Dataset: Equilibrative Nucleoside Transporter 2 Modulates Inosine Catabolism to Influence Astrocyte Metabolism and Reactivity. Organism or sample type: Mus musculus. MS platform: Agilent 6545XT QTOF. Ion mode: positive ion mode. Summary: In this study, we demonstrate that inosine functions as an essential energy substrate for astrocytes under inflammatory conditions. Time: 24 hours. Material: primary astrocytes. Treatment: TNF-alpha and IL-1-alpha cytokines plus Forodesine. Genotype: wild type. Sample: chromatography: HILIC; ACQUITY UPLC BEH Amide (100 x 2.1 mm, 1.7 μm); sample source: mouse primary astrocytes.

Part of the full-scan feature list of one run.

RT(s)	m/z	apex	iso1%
86	386.084	2.1e4	12
87	118.086	2.8e3	-
87	368.016	2.9e3	15
87	122.072	1.9e3	-
88	346.035	6.3e3	14
88	81.045	5.9e3	-
88	139.097	4.6e3	8
88	167.093	1.1e5	5
88	314.992	7.8e3	13
91	132.012	2.4e4	4
91	284.994	2.3e3	-
92	150.112	1.8e3	-
97	126.055	2.0e3	-
97	108.044	1.8e3	-
97	143.082	1.5e4	-
97	150.055	2.4e3	-
98	82.065	1.8e3	-
98	125.071	1.0e4	8
100	144.927	1.9e3	-
101	136.063	7.6e5	4
101	119.035	2.2e4	5
101	109.051	3.4e3	-
101	178.134	1.5e3	-
102	92.024	2.3e3	-
102	106.066	1.9e3	-
103	260.185	1.7e3	-
103	128.953	3.0e3	-
105	98.975	1.6e3	-
106	58.065	3.4e3	-
106	196.082	1.5e3	-
106	99.081	4.2e3	-
106	150.112	2.0e3	-
107	268.103	6.9e3	12
107	116.107	7.7e3	8
108	112.051	2.8e3	-
108	200.095	1.5e3	-
108	152.070	6.3e3	9
108	226.082	1.5e3	-
109	114.067	2.4e5	3
110	98.096	2.7e3	-
110	141.138	2.6e3	-
110	215.223	2.1e4	9
110	84.081	1.5e4	5
110	146.165	1.5e4	7
110	158.165	1.1e4	9
110	203.223	1.0e4	10
110	129.139	9.2e3	8
110	127.123	2.4e3	-
111	121.040	2.5e5	4
111	93.045	2.2e4	5
111	139.051	1.7e4	5
111	159.028	6.5e3	6
111	89.108	5.1e3	-
111	72.081	3.9e3	9
111	112.112	3.6e3	9
111	122.081	1.7e3	-
111	115.123	1.5e3	-
111	227.223	9.7e3	12
113	138.066	1.8e3	-
113	231.080	1.7e3	-
113	103.086	1.6e3	-
113	137.046	2.7e5	3
113	224.128	3.7e3	-
114	110.035	3.0e3	-
114	246.170	2.2e3	14
114	127.073	1.8e3	-
114	182.031	1.7e3	-
114	201.087	1.6e3	-
114	200.047	4.5e4	6
114	154.042	2.5e4	5
114	119.073	2.3e3	-
114	149.024	1.8e3	-
119	340.047	1.9e3	-
123	52.087	1.6e3	-
124	88.064	3.1e3	-
124	179.040	6.2e3	-
124	177.043	6.0e3	-
124	105.090	2.5e3	-
124	283.050	1.6e3	-
124	181.038	1.6e3	-
125	285.046	3.2e3	-
125	287.044	2.1e3	-
125	232.043	1.7e3	-
126	338.049	2.6e3	-
126	150.022	1.9e3	-
127	181.999	1.9e3	-
127	183.996	1.9e3	-
127	233.004	2.2e3	-
127	112.051	1.8e3	-
128	149.024	1.6e3	-
128	136.062	1.7e3	-
131	99.055	5.9e3	-
131	185.038	3.9e3	-
131	98.060	2.1e3	-
132	217.064	2.0e5	5
132	186.022	2.8e4	6
132	201.087	2.5e4	7
132	100.022	1.9e4	6
132	114.037	1.7e4	5
132	172.006	6.4e3	9
132	199.054	3.8e3	-
132	223.068	2.8e3	13
132	58.995	2.4e3	-
132	144.065	2.3e3	-
132	315.111	1.6e3	-
132	273.175	9.9e4	9
132	203.049	6.8e4	5
132	230.132	1.3e4	10
132	146.027	1.0e4	5
132	225.030	8.4e3	9
132	185.074	7.5e3	10
132	160.042	4.0e3	-
132	155.081	2.2e3	-
132	140.016	1.9e3	-
133	137.046	5.4e4	4
133	120.081	3.6e4	6
133	166.086	3.8e3	12
133	103.054	3.3e3	-
133	187.090	2.1e3	-
133	216.116	1.8e3	-
133	232.154	3.1e3	-
134	77.038	1.5e3	-
134	187.071	4.0e3	-
134	97.076	2.1e3	-
135	334.052	2.4e4	11
135	159.091	3.7e3	-
135	356.034	3.4e3	10
136	188.070	8.1e3	13
136	152.057	1.4e4	-
136	271.086	7.7e3	11
137	110.071	2.3e3	-
137	182.056	3.9e3	12
138	357.133	3.7e3	-
139	154.133	1.5e3	-
140	291.070	7.6e3	10
140	379.115	3.3e3	18
140	83.060	2.5e3	-
141	307.044	2.6e3	-
141	260.069	1.1e4	8
141	282.051	3.0e3	-
142	284.067	5.0e4	7
142	214.017	2.6e4	6
142	245.060	1.5e4	-
142	84.045	9.3e3	7
142	300.041	4.2e3	8
142	147.077	4.0e3	-
142	117.066	3.7e3	-
142	133.043	3.6e3	-
142	185.038	2.1e3	-
142	196.006	1.8e3	-
142	170.026	1.7e3	-
142	240.078	1.6e3	-
142	386.083	1.5e3	-
142	262.086	5.0e4	7
142	244.075	3.5e4	-
142	130.050	1.6e4	6
142	231.043	1.4e4	7
142	227.048	9.6e3	10
142	116.016	7.7e3	6
142	116.107	5.5e3	-
142	58.065	2.4e3	-
142	84.974	1.9e3	-
143	132.102	4.0e3	-
143	139.097	3.0e3	-
143	103.086	1.7e3	-
143	112.051	1.2e4	-
143	81.045	2.1e3	-
144	220.118	4.3e3	13
144	242.099	2.2e3	-
145	146.165	7.0e3	-
145	500.137	5.5e3	18
145	138.091	4.4e3	-
146	128.953	2.2e3	-
147	282.119	2.7e3	17
147	150.077	2.2e3	-
147	172.133	1.6e3	-
147	189.033	3.1e3	-
147	335.106	2.8e3	15
149	187.071	6.6e3	-
149	77.981	1.7e3	-
149	76.997	1.5e3	-
149	112.112	4.0e3	-
149	122.081	3.0e3	-
150	216.042	6.5e4	5
150	170.037	5.6e4	5
150	86.096	2.8e4	5
150	199.016	1.7e4	6
150	181.005	2.3e3	-
150	153.010	2.1e3	-
150	134.060	2.0e3	-
150	227.186	1.5e3	-
150	215.223	2.2e4	9
150	157.005	8.7e3	6
150	203.223	6.0e3	10
150	135.068	4.3e3	-
151	158.165	1.2e4	-
151	342.123	4.5e3	16
151	260.006	3.5e3	10
151	115.123	2.0e3	-
151	75.986	3.8e4	-
151	89.108	6.3e3	-
151	158.118	4.0e3	-
151	141.138	3.8e3	10
152	75.001	4.1e4	-
152	84.081	2.3e4	-
152	129.139	9.0e3	-
152	204.044	4.8e3	10
152	127.123	3.3e3	-
152	101.017	2.9e3	-
152	139.123	2.4e3	-
152	93.012	5.3e5	1
152	227.223	1.7e4	11
152	98.096	4.6e3	10
152	86.060	3.9e3	-
152	92.027	3.7e3	-
153	218.139	3.6e4	8
153	85.028	4.0e3	-
153	198.087	2.4e3	-
153	138.066	1.9e3	-
153	171.077	3.7e3	-
153	330.059	3.1e3	-
153	300.100	2.0e3	-
154	336.068	3.1e4	9
154	203.049	3.8e3	-
154	428.071	3.2e3	15
154	221.059	2.7e3	-
154	305.025	1.7e3	-
154	358.049	4.5e3	12
154	59.060	1.6e3	-
155	121.040	1.6e4	5
155	139.051	1.2e5	4
155	95.060	3.6e3	-
156	239.106	4.4e4	5
156	141.065	6.9e3	-
156	261.088	5.1e3	14
156	277.061	1.5e3	-
156	75.055	2.5e3	-
156	219.043	1.6e3	-
158	144.102	1.7e3	-
158	130.159	1.7e3	-
158	99.081	2.6e3	-
159	186.087	7.6e3	-
159	111.091	6.0e3	8
159	224.128	4.5e3	-
160	118.087	8.4e5	4
160	204.116	3.8e4	6
160	187.090	1.0e4	9
160	173.074	7.8e3	7
160	156.048	7.0e3	7
160	170.129	5.8e3	8
160	89.042	3.8e3	-
160	260.069	3.6e3	-
160	114.037	2.2e3	-
161	114.103	2.1e3	-
161	125.107	1.9e3	-
162	200.095	3.9e3	-
163	273.175	2.3e4	11
164	90.091	6.9e3	4
164	251.037	2.5e3	-
164	104.071	2.0e3	-
164	773.075	1.6e3	-
165	130.050	6.5e3	-
165	165.054	3.0e3	-
165	523.046	2.0e3	-
165	211.069	3.6e3	9
165	123.044	1.6e3	-
166	74.096	1.1e4	6
166	136.075	4.9e3	10
166	84.045	2.8e3	-
166	182.081	2.4e3	12
166	103.086	1.9e3	-
167	262.164	7.6e3	13
167	92.028	3.7e3	-
167	129.102	2.6e3	-
168	99.092	4.1e3	-
168	72.081	7.4e3	12
168	276.138	3.0e3	12
169	138.055	8.0e3	-
169	169.985	6.1e3	-
169	215.223	1.3e4	9
169	146.165	6.0e3	-
169	129.139	5.9e3	7
169	229.155	3.2e3	-
169	112.112	2.5e3	-
170	204.123	1.3e4	-
170	170.129	7.7e3	-
170	203.223	3.0e3	-
170	59.060	2.9e3	-
170	85.028	2.7e3	-
170	241.154	2.4e3	-
170	185.960	1.5e3	-
172	104.108	7.8e6	5
172	60.081	7.1e3	-
172	88.076	4.0e3	-
174	148.114	1.6e4	-
175	138.055	1.5e3	-
176	147.118	3.1e3	-
176	200.095	1.5e3	-
176	136.075	2.0e3	-
176	139.051	1.5e3	-
177	85.028	4.4e3	-
177	204.123	2.8e4	7
178	72.081	1.2e4	11
178	118.086	6.1e3	8
179	141.065	1.6e3	-
180	239.106	6.4e3	9
180	261.088	3.0e3	-
180	120.102	2.1e3	-
181	148.004	8.0e3	-
182	398.031	1.9e3	-
183	126.022	1.2e5	2
183	251.036	7.9e3	5
183	773.075	5.8e3	19
183	108.012	3.5e3	-
183	501.064	3.0e3	13
183	626.079	1.6e3	-
183	523.047	3.7e3	-
185	114.092	4.1e3	-
185	59.060	1.6e3	-
185	186.087	1.7e3	-
185	260.069	1.7e3	-
186	200.175	1.5e4	10
186	157.134	8.5e3	9
186	94.065	5.4e3	-
186	112.076	1.6e3	-
186	143.117	2.6e3	-
186	92.050	2.1e3	-
187	137.071	1.5e5	5
187	138.091	4.0e3	-
188	139.123	2.4e3	-
188	98.975	7.6e3	-
189	116.071	9.4e4	4
189	228.226	2.3e3	-
189	89.108	9.4e3	-
189	70.065	5.6e3	-
189	147.169	2.0e3	-
190	98.096	7.2e3	-
190	224.128	5.1e3	-
190	130.142	1.9e3	-
191	84.045	3.0e3	-
191	83.060	1.9e3	-
191	97.076	1.8e3	-
191	158.165	2.1e4	9
191	130.050	7.9e3	8
191	128.953	2.9e3	-
191	211.069	1.9e3	-
192	176.092	6.0e3	8
192	194.102	2.0e3	-
192	99.081	1.8e3	-
192	335.106	1.6e3	-
192	290.128	7.9e3	12
192	116.107	3.6e3	-
192	58.065	2.4e3	-
193	111.091	3.2e3	-
193	86.060	1.5e3	-
193	115.123	3.0e3	-
194	227.223	2.2e4	-
194	81.045	2.4e3	-
194	144.927	2.2e3	-
194	215.223	6.4e4	7
194	84.081	4.8e4	4
194	146.165	3.3e4	-
194	129.139	3.3e4	-
194	127.123	7.8e3	-
194	141.138	7.0e3	-
194	198.197	1.6e3	-
195	203.223	1.9e4	9
195	112.112	1.1e4	-
195	257.197	5.5e3	15
195	160.901	4.4e3	-
196	314.787	4.5e3	-
196	370.753	2.6e3	-
196	452.698	2.1e3	-
197	176.875	1.3e5	0
197	94.930	1.8e4	-
197	412.764	2.0e3	-
197	330.817	1.8e3	-
197	510.740	1.7e3	-
197	428.794	1.5e3	-
197	96.928	2.2e3	-
197	526.771	1.8e3	-
197	608.717	1.5e3	-
197	706.692	1.5e3	38
198	568.782	6.2e3	10
198	372.829	5.1e3	-
198	470.805	4.1e3	-
198	290.883	3.0e3	-
198	486.837	1.9e3	-
198	374.827	1.8e3	-
198	192.906	1.6e3	-
198	472.803	1.6e3	-
198	666.759	7.7e3	9
198	764.736	5.7e3	19
199	136.940	1.4e5	1
199	960.689	3.6e3	32
199	862.712	3.3e3	26
200	234.917	1.0e5	3
200	1060.662	1.8e3	27
200	1158.639	1.8e3	26
200	532.844	2.0e3	-
